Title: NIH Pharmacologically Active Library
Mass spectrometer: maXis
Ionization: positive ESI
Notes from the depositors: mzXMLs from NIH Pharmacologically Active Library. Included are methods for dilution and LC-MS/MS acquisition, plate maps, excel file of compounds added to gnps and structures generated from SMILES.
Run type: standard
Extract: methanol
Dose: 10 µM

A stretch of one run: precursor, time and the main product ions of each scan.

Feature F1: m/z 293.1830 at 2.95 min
63.044  11; 71.895  7; 75.029  10; 86.114  10; 99.044  9;
101.021  14; 102.091  76; 103.098  8; 104.972  9; 115.972  7;
123.115  49; 124.120  7; 128.108  7; 145.050  91; 162.077  8;
184.169  9; 187.114  12; 202.106  100; 203.115  9; 204.114  10;
212.951  7; 221.069  9; 228.124  12; 242.156  12; 284.202  9

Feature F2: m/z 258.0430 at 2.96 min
89.037  3; 90.046  4; 99.045  4; 101.022  3; 102.092  39;
103.094  2; 121.101  2; 123.117  17; 128.105  7; 145.049  8;
146.053  3; 168.964  100; 169.967  5; 170.963  87; 171.966  4;
202.107  7; 204.116  2

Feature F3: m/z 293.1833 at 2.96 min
92.980  17; 95.083  14; 99.043  34; 101.023  15; 102.058  13;
102.091  71; 103.090  11; 117.070  18; 123.116  85; 125.125  11;
128.102  20; 134.940  11; 137.899  15; 140.947  19; 142.119  14;
145.050  89; 146.052  16; 147.032  17; 147.049  13; 149.115  12;
166.933  13; 168.965  13; 171.052  10; 174.979  10; 184.167  15;
185.102  17; 193.141  30; 195.082  10; 202.107  100; 203.111  13;
216.123  16; 220.954  12; 228.126  12; 241.144  14; 254.907  12;
270.071  20

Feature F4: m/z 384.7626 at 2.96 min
95.085  25; 102.091  100; 102.138  27; 103.096  27; 112.113  39;
121.104  22; 123.117  56; 124.096  15; 124.116  27; 128.106  20;
143.096  22; 162.075  23; 166.160  10; 166.185  25; 172.126  30;
195.794  31; 202.106  39; 219.068  18; 223.929  18; 229.102  25;
231.019  17; 238.918  20; 245.148  16; 248.848  21; 273.064  26;
274.963  16; 284.188  47; 285.061  22; 295.187  23; 313.206  17;
314.217  20; 324.217  26; 328.225  19; 345.222  13; 382.173  16;
383.158  19

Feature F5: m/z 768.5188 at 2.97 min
101.927  44; 102.091  100; 133.980  56; 145.048  68; 166.157  53;
202.111  72; 290.922  43; 324.224  26; 340.920  44; 384.824  26;
385.257  47; 390.825  39; 395.965  44; 458.543  21; 467.348  46;
475.711  14; 482.932  36; 484.122  38; 487.904  43; 488.709  46;
499.135  42; 524.338  39; 570.724  28; 585.377  44; 587.397  39;
587.792  7; 668.456  47; 680.511  31; 685.702  49; 764.607  25

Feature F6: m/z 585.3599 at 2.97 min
95.087  43; 99.037  38; 102.097  43; 102.103  55; 123.113  52;
140.004  29; 145.048  30; 166.160  29; 168.927  28; 200.079  29;
202.108  54; 203.980  33; 228.124  7; 238.113  48; 248.880  11;
270.166  34; 274.027  26; 284.184  100; 300.029  25; 302.208  38;
304.371  38; 322.152  36; 351.317  47; 385.264  54; 391.002  31;
403.230  29; 404.203  28; 468.347  23; 479.169  25; 489.876  29;
533.291  21; 583.313  35

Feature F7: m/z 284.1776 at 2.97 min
92.057  65; 99.044  88; 99.060  37; 101.019  39; 102.089  45;
123.116  46; 135.088  22; 135.954  47; 137.101  49; 138.072  51;
145.046  33; 171.097  61; 177.041  47; 196.944  28; 197.998  47;
201.882  47; 201.992  57; 202.107  100; 202.172  10; 203.114  40;
207.090  23; 208.131  20; 210.909  42; 227.130  39; 262.946  11;
269.143  33

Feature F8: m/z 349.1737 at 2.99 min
102.898  72; 116.107  70; 123.113  64; 137.857  41; 153.850  46;
158.096  41; 179.062  67; 198.043  49; 238.115  100; 254.821  49;
261.946  91; 284.178  16; 305.002  7; 323.368  39

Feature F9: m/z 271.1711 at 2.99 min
60.945  26; 99.046  34; 99.098  9; 101.959  29; 102.091  20;
104.103  39; 110.094  30; 115.045  28; 120.953  28; 123.116  100;
132.977  27; 141.887  30; 145.054  66; 146.114  28; 156.982  28;
162.907  30; 168.966  95; 169.969  34; 170.966  32; 171.106  7;
172.991  24; 176.044  29; 184.088  29; 184.110  33; 184.221  11;
202.108  58; 206.103  20; 235.228  6

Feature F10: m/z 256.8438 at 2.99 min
54.041  10; 69.086  26; 95.087  27; 102.090  26; 108.088  28;
110.048  29; 128.104  25; 145.019  29; 145.055  35; 149.931  14;
153.027  29; 158.093  31; 165.901  23; 168.962  100; 169.056  23;
170.898  27; 170.962  86; 171.098  33; 180.086  28; 187.929  31;
198.929  31; 255.085  20

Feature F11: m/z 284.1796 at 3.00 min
58.989  26; 63.898  17; 72.062  29; 95.085  23; 99.046  28;
102.089  29; 120.057  27; 123.113  53; 127.045  30; 130.963  27;
134.942  28; 145.047  100; 146.049  30; 147.059  38; 171.095  45;
183.118  29; 184.231  11; 202.108  56; 215.112  25; 223.134  3;
229.120  18; 234.999  30; 235.078  18; 237.078  27; 239.996  14;
240.172  17; 258.168  28; 266.124  18

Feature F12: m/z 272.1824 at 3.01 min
89.040  25; 94.866  16; 95.081  23; 97.089  17; 99.045  42;
102.091  42; 116.107  34; 120.050  17; 121.090  23; 123.116  16;
126.053  16; 127.067  18; 133.062  22; 138.993  20; 143.094  24;
145.052  61; 146.052  32; 146.120  23; 159.066  19; 162.075  18;
168.965  97; 169.082  20; 169.973  19; 170.960  100; 171.964  17;
181.904  19; 202.108  17; 203.988  17; 217.022  16; 246.140  19

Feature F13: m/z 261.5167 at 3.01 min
95.087  40; 98.058  15; 99.040  18; 99.922  13; 102.092  62;
103.096  16; 105.037  12; 108.091  13; 110.092  16; 111.948  15;
114.095  15; 116.107  100; 117.110  12; 119.066  19; 119.969  15;
123.117  75; 124.123  29; 126.057  29; 128.945  15; 130.960  14;
140.154  12; 143.094  33; 144.066  29; 145.050  71; 146.053  20;
162.084  13; 163.080  15; 170.963  48; 171.969  16; 184.164  13;
198.920  14; 200.149  13; 202.105  44; 218.935  15; 220.883  15;
227.141  14

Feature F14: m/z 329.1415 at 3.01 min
44.944  5; 95.060  27; 97.958  15; 102.110  12; 117.111  16;
118.056  10; 123.044  100; 123.098  5; 124.052  14; 131.047  16;
142.863  3; 144.079  14; 150.062  10; 158.078  12; 159.119  14;
162.067  12; 162.090  13; 176.015  11; 178.083  8; 182.921  12;
185.075  18; 190.088  8; 192.944  18; 201.106  16; 202.102  11;
204.095  11; 205.070  15; 205.096  18; 276.096  13; 281.092  13;
303.198  13; 326.209  10

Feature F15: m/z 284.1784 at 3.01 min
54.070  24; 56.989  25; 95.089  22; 99.050  22; 101.043  20;
102.092  45; 115.067  35; 118.067  17; 123.119  32; 128.104  22;
130.055  13; 143.084  30; 144.067  23; 145.049  100; 145.103  10;
146.052  10; 154.100  13; 156.103  7; 162.076  37; 166.807  19;
169.051  26; 171.099  21; 183.071  25; 183.118  73; 184.099  27;
192.047  14; 198.934  24; 199.092  17; 199.856  18; 202.105  84;
203.106  40; 226.093  19; 228.117  21; 243.170  35; 251.022  30;
284.182  20

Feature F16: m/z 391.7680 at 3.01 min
64.962  22; 100.983  23; 102.092  60; 116.107  100; 117.109  25;
121.033  17; 123.121  26; 124.121  21; 125.114  23; 127.036  16;
142.114  21; 145.045  26; 150.028  25; 162.077  39; 166.157  21;
170.963  17; 188.066  23; 198.183  16; 198.993  25; 202.106  89;
204.113  39; 212.908  14; 280.879  15; 284.187  28; 285.189  31;
299.123  14; 302.187  14; 309.154  23; 313.935  24; 317.206  20;
332.022  18; 385.273  21; 388.832  21

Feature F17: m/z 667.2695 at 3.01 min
121.062  33; 135.090  33; 156.944  37; 159.096  31; 160.071  39;
161.020  44; 174.095  100; 175.100  41; 179.806  46; 181.042  68;
194.088  31; 209.080  40; 210.094  35; 224.125  60; 236.122  32;
238.103  38; 238.134  35; 258.005  40; 263.129  34; 273.102  35;
284.121  37; 301.112  35; 304.135  32; 337.221  31; 345.973  47;
354.139  40; 363.159  34; 372.404  50; 397.212  71; 397.288  36;
406.024  33; 447.726  34; 460.181  33; 492.200  36; 494.198  38;
506.204  48

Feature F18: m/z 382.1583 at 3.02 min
93.068  42; 98.095  48; 99.042  23; 112.111  100; 113.112  33;
143.094  52; 155.901  32; 180.092  30; 188.011  38; 188.036  33;
207.150  33; 211.206  29; 219.065  36; 255.034  32; 257.251  41;
270.126  33; 271.057  24; 273.056  33; 273.905  26; 283.062  38;
284.067  48; 285.058  37; 286.067  35; 305.720  10; 316.214  43;
329.087  39; 339.125  44; 343.205  37; 345.229  21; 356.984  45;
367.141  49

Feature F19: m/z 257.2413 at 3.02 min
80.082  9; 86.963  19; 91.087  14; 99.040  16; 101.027  25;
102.089  25; 116.106  100; 116.144  5; 117.111  15; 123.116  22;
124.121  14; 142.118  32; 159.126  8; 165.068  15; 168.089  24;
168.964  46; 169.973  24; 170.961  38; 170.989  20; 173.059  16;
184.913  23; 195.018  19; 195.903  28; 213.826  14; 218.929  15;
234.944  17; 246.130  16

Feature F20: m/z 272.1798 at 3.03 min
79.911  23; 91.053  21; 102.093  47; 104.972  21; 115.044  18;
115.962  30; 116.107  22; 116.950  24; 121.038  19; 121.101  19;
123.116  55; 134.168  18; 140.142  26; 142.046  15; 145.051  36;
147.117  26; 148.960  28; 157.089  21; 159.096  21; 164.021  31;
167.089  26; 168.963  90; 169.968  20; 170.963  100; 170.992  20;
172.131  16; 174.092  26; 183.020  17; 183.114  20; 190.168  25;
192.994  23; 197.978  19; 202.105  38; 206.109  30; 234.944  19;
235.952  22

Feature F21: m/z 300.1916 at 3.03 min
72.081  13; 93.056  12; 95.085  11; 99.043  57; 101.021  14;
102.091  48; 115.038  28; 115.065  13; 116.108  12; 122.093  12;
123.117  74; 131.891  11; 136.086  15; 140.139  13; 143.095  70;
144.064  11; 145.050  100; 147.056  12; 159.063  46; 162.078  17;
169.097  12; 170.077  13; 171.067  12; 184.093  13; 184.171  11;
202.109  94; 203.104  11; 209.134  12; 216.070  16; 216.122  40;
227.140  33; 228.145  13; 229.141  11; 242.146  12; 245.146  22

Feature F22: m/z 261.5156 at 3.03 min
63.973  11; 64.027  11; 65.073  10; 93.891  15; 99.042  11;
101.022  24; 102.092  46; 103.092  12; 103.861  10; 116.107  66;
117.109  9; 120.054  14; 120.979  11; 121.097  9; 123.117  100;
124.121  15; 125.121  10; 126.055  9; 142.124  9; 143.089  9;
145.050  77; 146.055  25; 155.129  9; 162.077  10; 169.110  10;
170.087  11; 170.967  10; 171.156  13; 173.114  11; 184.174  11;
191.143  11; 196.949  10; 201.932  16; 202.107  67; 203.109  16;
204.068  10

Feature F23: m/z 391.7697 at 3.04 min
68.937  15; 102.090  41; 116.086  14; 116.106  100; 117.109  17;
117.903  12; 123.117  17; 128.020  15; 142.124  13; 145.045  20;
149.023  23; 149.074  22; 160.087  14; 163.001  12; 166.162  15;
185.061  21; 186.839  13; 196.982  11; 200.149  20; 202.105  18;
203.112  24; 204.967  19; 205.952  9; 226.947  16; 227.136  11;
238.887  12; 245.144  17; 249.225  18; 284.180  15; 316.097  18;
326.842  18; 328.156  14; 345.229  11; 361.269  13; 378.997  23;
386.285  15

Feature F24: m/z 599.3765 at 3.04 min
92.059  28; 96.078  24; 102.092  33; 116.105  90; 123.114  100;
145.052  44; 159.061  74; 160.071  32; 174.902  29; 175.983  26;
184.169  86; 185.083  25; 185.169  25; 202.105  27; 216.122  67;
217.142  28; 227.139  31; 228.121  51; 245.148  23; 285.169  34;
296.759  27; 298.203  50; 299.202  28; 302.205  27; 311.914  26;
321.038  27; 324.217  23; 385.262  45; 403.209  28; 409.863  27;
423.899  31; 481.384  29; 495.800  31; 554.268  27; 567.368  27;
568.315  24

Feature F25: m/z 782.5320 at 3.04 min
102.094  52; 116.106  100; 120.987  47; 128.108  48; 142.121  31;
154.087  43; 160.210  5; 184.164  44; 320.016  33; 324.213  39;
377.831  32; 385.253  19; 399.294  33; 400.285  17; 401.285  30;
405.410  18; 405.960  18; 440.123  35; 440.817  40; 453.803  28;
461.830  35; 464.774  31; 478.837  31; 485.186  26; 506.776  5;
508.781  35; 585.357  26; 622.988  20; 635.570  22; 650.743  12;
655.724  35; 766.583  8; 782.543  66

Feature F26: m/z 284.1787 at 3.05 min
46.020  7; 51.913  6; 78.964  6; 93.052  6; 95.070  6;
95.086  8; 99.046  21; 100.053  6; 100.975  6; 101.022  10;
102.091  19; 108.090  7; 111.107  6; 122.904  6; 123.118  39;
124.992  8; 128.101  10; 137.031  6; 141.155  6; 143.095  11;
144.065  10; 145.050  81; 156.091  6; 162.078  10; 166.165  6;
170.074  6; 171.093  6; 184.031  7; 184.138  6; 202.106  100;
203.115  10; 204.121  6; 208.927  6; 245.150  16

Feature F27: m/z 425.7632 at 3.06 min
120.142  9; 121.101  9; 123.114  37; 126.062  10; 127.056  9;
128.104  9; 143.090  9; 145.048  23; 155.043  11; 156.100  11;
158.843  9; 166.160  9; 167.163  9; 171.062  10; 178.229  11;
182.816  10; 184.132  36; 184.902  9; 196.865  11; 197.143  9;
197.151  12; 202.107  100; 203.111  18; 225.172  9; 228.124  20;
243.138  9; 245.145  17; 246.150  10; 247.156  9; 267.172  9;
284.187  14; 285.183  36; 285.690  11; 297.698  18; 324.213  29;
367.251  17

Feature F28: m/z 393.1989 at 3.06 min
44.954  4; 102.093  67; 116.107  40; 128.106  29; 140.154  29;
141.001  23; 161.086  27; 196.095  34; 199.856  32; 202.102  38;
204.893  20; 208.123  36; 224.009  22; 226.141  33; 233.978  24;
246.899  11; 248.098  22; 261.067  35; 284.168  33; 311.166  26;
316.901  19; 327.173  26; 328.856  42; 337.177  22; 341.133  13;
342.233  8; 354.877  35; 375.170  28; 390.014  14; 393.203  100

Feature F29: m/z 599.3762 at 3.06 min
116.105  65; 123.114  100; 132.159  31; 142.126  43; 184.175  52;
201.924  41; 202.107  46; 202.159  50; 203.114  42; 207.099  44;
209.123  21; 216.117  50; 239.078  32; 242.112  25; 245.151  45;
247.951  30; 284.184  49; 298.202  50; 324.224  36; 326.946  37;
367.267  28; 367.301  21; 368.248  39; 399.270  36; 411.848  22;
415.061  52; 430.836  29; 445.237  27; 446.031  29; 459.242  26;
485.289  68; 494.114  23; 499.308  30; 511.299  26; 567.361  32;
584.014  38

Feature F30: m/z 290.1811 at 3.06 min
80.867  19; 96.087  33; 102.090  28; 103.094  28; 108.090  23;
111.038  20; 123.063  23; 123.114  26; 124.119  26; 125.121  30;
127.038  10; 129.113  30; 133.011  26; 137.922  23; 145.049  100;
146.054  23; 168.966  80; 170.966  21; 171.969  38; 201.116  20;
202.111  31; 210.975  26; 218.938  40; 219.065  26; 225.083  28;
226.078  29; 229.111  25; 230.103  9; 233.105  31; 245.098  26;
257.104  38; 261.096  36; 276.113  31

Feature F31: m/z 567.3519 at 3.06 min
87.905  13; 96.085  11; 102.092  11; 112.959  14; 123.117  26;
143.101  16; 144.067  11; 145.048  40; 146.053  12; 162.067  13;
170.150  10; 182.114  10; 184.096  14; 188.085  12; 196.955  11;
202.107  100; 202.145  16; 204.111  12; 228.123  26; 229.129  13;
244.889  15; 277.975  10; 284.179  19; 297.198  14; 324.216  11;
325.221  13; 362.954  11; 371.878  12; 377.944  12; 384.839  11;
422.761  17; 431.944  13; 446.901  11; 485.283  40; 486.289  21;
567.359  64

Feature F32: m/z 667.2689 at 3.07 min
119.043  31; 133.064  39; 159.063  29; 174.089  100; 181.055  35;
181.092  29; 192.104  44; 199.080  34; 226.129  35; 236.120  35;
262.120  37; 276.136  30; 279.147  28; 292.162  39; 301.126  25;
316.915  27; 323.164  22; 341.169  30; 350.165  32; 365.190  32;
366.162  31; 386.187  26; 386.438  32; 396.190  31; 397.202  38;
398.207  25; 413.210  28; 427.838  42; 428.155  26; 494.184  23;
494.208  34; 496.798  23; 506.183  35; 595.285  28; 665.272  33;
665.397  25

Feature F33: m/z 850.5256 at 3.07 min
46.979  29; 123.116  38; 124.119  33; 145.050  41; 146.815  35;
153.986  32; 177.205  38; 202.107  88; 203.108  38; 204.113  34;
250.106  30; 279.936  46; 284.178  38; 285.176  35; 286.198  43;
311.208  46; 324.228  37; 367.267  35; 377.773  31; 431.961  31;
469.049  36; 485.290  43; 486.291  34; 511.317  37; 567.376  32;
581.492  36; 583.961  33; 608.400  34; 608.778  38; 614.809  34;
675.980  32; 693.967  31; 768.465  81; 769.473  53; 808.013  30;
850.537  100

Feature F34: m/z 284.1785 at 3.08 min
61.049  2; 87.954  2; 95.085  3; 99.043  16; 100.045  4;
101.023  13; 102.090  11; 103.094  5; 105.861  2; 114.097  2;
121.098  3; 123.043  2; 123.118  24; 124.117  3; 124.860  2;
126.054  6; 127.039  3; 128.106  4; 128.151  2; 134.995  3;
143.093  11; 144.078  2; 145.050  100; 146.055  8; 148.062  2;
160.916  3; 162.076  3; 202.107  48; 203.107  3; 227.139  2;
228.124  5; 245.149  5

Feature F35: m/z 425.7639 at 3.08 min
82.030  12; 102.089  12; 114.954  14; 115.912  12; 119.911  11;
123.116  67; 124.118  18; 131.923  11; 140.138  13; 143.092  37;
145.051  45; 147.061  12; 154.038  13; 176.163  15; 184.132  33;
184.155  11; 185.132  13; 197.134  15; 202.107  100; 203.114  29;
206.812  11; 227.145  13; 228.123  15; 243.148  12; 245.148  21;
246.168  11; 284.165  11; 285.181  23; 286.926  14; 290.786  13;
299.195  11; 312.213  11; 327.222  15; 328.229  11; 367.273  12

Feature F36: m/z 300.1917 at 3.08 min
95.085  20; 98.060  12; 99.044  25; 100.011  11; 101.019  10;
101.945  9; 102.092  96; 103.101  9; 108.097  10; 115.038  11;
123.118  63; 124.121  19; 126.055  10; 127.040  9; 128.072  11;
128.089  12; 128.105  21; 129.111  9; 142.119  11; 143.149  10;
145.049  49; 159.063  21; 162.080  9; 169.901  12; 172.113  14;
174.950  9; 176.094  11; 183.109  14; 202.074  16; 202.110  100;
203.115  9; 216.121  39; 247.078  11; 284.175  9; 298.253  11

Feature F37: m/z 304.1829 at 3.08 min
56.927  15; 59.947  11; 74.029  9; 91.059  12; 94.075  14;
102.048  15; 102.095  14; 110.090  15; 134.942  14; 136.017  10;
138.128  100; 139.126  4; 143.030  14; 145.051  11; 146.052  23;
154.914  9; 155.994  8; 160.067  14; 168.133  3; 202.114  34;
203.103  15; 216.949  8; 232.113  10; 244.920  14; 245.909  7;
246.146  11; 265.161  13; 265.920  12; 267.760  9; 272.155  9;
304.183  32

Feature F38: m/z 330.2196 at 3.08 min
95.085  18; 101.021  24; 115.036  30; 115.068  35; 116.108  100;
123.117  42; 123.136  22; 140.138  19; 141.832  25; 145.012  19;
160.962  18; 171.964  25; 199.182  16; 205.094  41; 228.103  22;
234.045  18; 238.899  19; 242.962  19; 320.094  21

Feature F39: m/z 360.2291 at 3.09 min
54.961  10; 99.044  12; 102.094  15; 104.075  9; 115.042  32;
123.122  18; 131.001  11; 141.039  4; 144.957  16; 145.845  17;
146.117  100; 147.124  28; 159.063  13; 164.918  4; 169.105  14;
170.966  14; 172.147  13; 179.006  10; 191.025  13; 217.052  10;
220.118  15; 228.112  12; 240.159  12; 253.039  13; 257.909  14;
260.143  12; 268.882  11; 288.997  16; 310.994  12; 312.076  10;
316.936  12; 331.113  4; 345.255  17; 358.158  9

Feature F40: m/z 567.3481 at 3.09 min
123.116  29; 127.915  28; 129.020  24; 145.050  24; 154.946  18;
155.968  8; 166.160  26; 168.126  18; 183.012  24; 185.994  15;
196.009  40; 202.109  100; 203.108  19; 218.900  27; 228.115  24;
235.030  11; 241.150  17; 263.301  17; 284.177  25; 309.224  32;
324.212  32; 328.222  24; 343.228  25; 350.225  11; 386.078  12;
386.857  38; 437.797  24; 453.218  32; 453.948  20; 485.287  38;
486.284  22; 486.323  32; 488.951  7; 489.074  24; 525.278  24;
547.886  22
